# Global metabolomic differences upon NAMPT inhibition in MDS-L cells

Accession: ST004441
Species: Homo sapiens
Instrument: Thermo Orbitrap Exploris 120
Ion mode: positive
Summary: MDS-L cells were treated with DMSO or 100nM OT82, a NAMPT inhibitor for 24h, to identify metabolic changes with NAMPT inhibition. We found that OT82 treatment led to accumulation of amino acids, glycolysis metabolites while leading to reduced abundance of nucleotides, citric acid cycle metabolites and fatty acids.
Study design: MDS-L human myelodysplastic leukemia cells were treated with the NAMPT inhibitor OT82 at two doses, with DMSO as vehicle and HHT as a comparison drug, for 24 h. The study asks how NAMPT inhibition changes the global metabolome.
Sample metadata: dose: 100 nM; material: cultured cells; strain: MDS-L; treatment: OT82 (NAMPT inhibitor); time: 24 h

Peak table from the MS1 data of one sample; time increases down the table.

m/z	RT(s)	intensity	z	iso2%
199.975	258	6.8e4	-	-
96.011	258	5.8e4	-	-
119.523	258	4.6e4	-	-
322.489	258	4.3e4	-	-
102.509	258	8.8e4	-	-
100.513	258	7.3e4	-	-
236.957	258	3.4e4	-	-
156.991	259	3.7e5	-	-
359.938	259	4.5e4	-	-
252.944	259	3.7e4	-	-
155.070	259	3.3e4	-	-
98.499	259	2.7e4	-	-
306.892	259	4.8e4	-	-
110.009	259	3.7e4	-	-
166.004	259	2.9e4	-	-
117.028	259	6.2e4	-	-
78.500	259	6.0e4	-	-
200.991	259	5.4e4	-	-
107.522	259	5.3e4	-	-
137.483	259	4.7e4	-	-
71.029	259	2.5e4	-	-
101.012	260	1.1e5	-	-
113.518	260	4.0e4	-	-
98.497	260	2.9e4	-	-
153.959	260	2.9e4	-	-
170.081	260	5.3e4	-	-
93.004	260	4.0e4	-	-
130.979	260	3.7e4	-	-
99.034	260	3.5e4	-	-
167.070	260	2.5e4	-	-
163.491	260	4.9e4	-	-
114.066	260	4.2e4	-	-
135.945	260	3.3e4	-	-
102.553	261	4.7e4	-	-
193.999	261	4.3e4	-	-
128.019	261	4.8e4	-	-
101.020	261	4.5e4	-	-
295.871	261	4.1e4	-	-
100.014	261	2.5e5	-	-
119.029	261	2.3e5	-	-
174.957	261	4.7e4	-	-
177.974	261	4.4e4	-	-
189.980	261	4.2e4	-	-
98.522	261	4.1e4	-	-
160.984	261	4.1e4	-	-
270.619	261	4.0e4	-	-
139.041	261	3.6e4	-	-
89.003	261	3.5e4	-	-
179.991	261	3.2e4	-	-
277.860	261	4.8e4	-	-
69.495	261	4.1e4	-	-
199.029	261	3.8e4	-	-
336.935	261	3.6e4	-	-
120.026	261	2.8e4	-	-
200.991	262	5.0e4	-	-
159.958	262	2.8e4	-	-
113.029	262	7.7e4	-	-
72.937	262	4.9e4	-	-
91.054	262	3.5e4	-	-
593.158	262	3.4e4	-	-
120.027	262	2.9e4	-	-
331.284	262	2.6e4	-	-
181.996	262	1.3e5	-	-
78.999	262	8.8e4	-	-
251.929	262	4.7e4	-	-
149.023	262	3.2e4	-	-
89.002	262	3.2e4	-	-
88.004	262	8.2e4	-	-
137.964	262	4.1e4	-	-
74.032	262	3.9e4	-	-
87.506	262	3.8e4	-	-
175.480	262	3.8e4	-	-
221.994	262	3.3e4	-	-
252.944	262	3.2e4	-	-
102.533	262	3.2e4	-	-
149.953	262	2.5e4	-	-
108.023	263	3.3e4	-	-
111.044	263	2.9e4	-	-
270.887	263	2.7e4	-	-
160.097	263	4.0e4	-	-
74.531	263	3.7e4	-	-
100.033	263	3.5e4	-	-
159.006	263	2.8e4	-	-
184.989	263	2.6e4	-	-
100.014	263	2.0e5	-	-
161.494	263	3.9e4	-	-
117.982	263	3.8e4	-	-
167.977	263	2.8e4	-	-
194.982	263	2.6e4	-	-
247.468	264	6.1e4	-	-
139.003	264	2.6e4	-	-
138.495	264	3.6e4	-	-
86.506	264	3.4e4	-	-
112.976	264	3.0e4	-	-
93.004	264	2.9e4	-	-
231.916	264	3.2e4	-	-
170.988	264	3.1e4	-	-
173.081	264	2.5e4	-	-
73.065	264	4.1e4	-	-
343.450	264	3.0e4	-	-
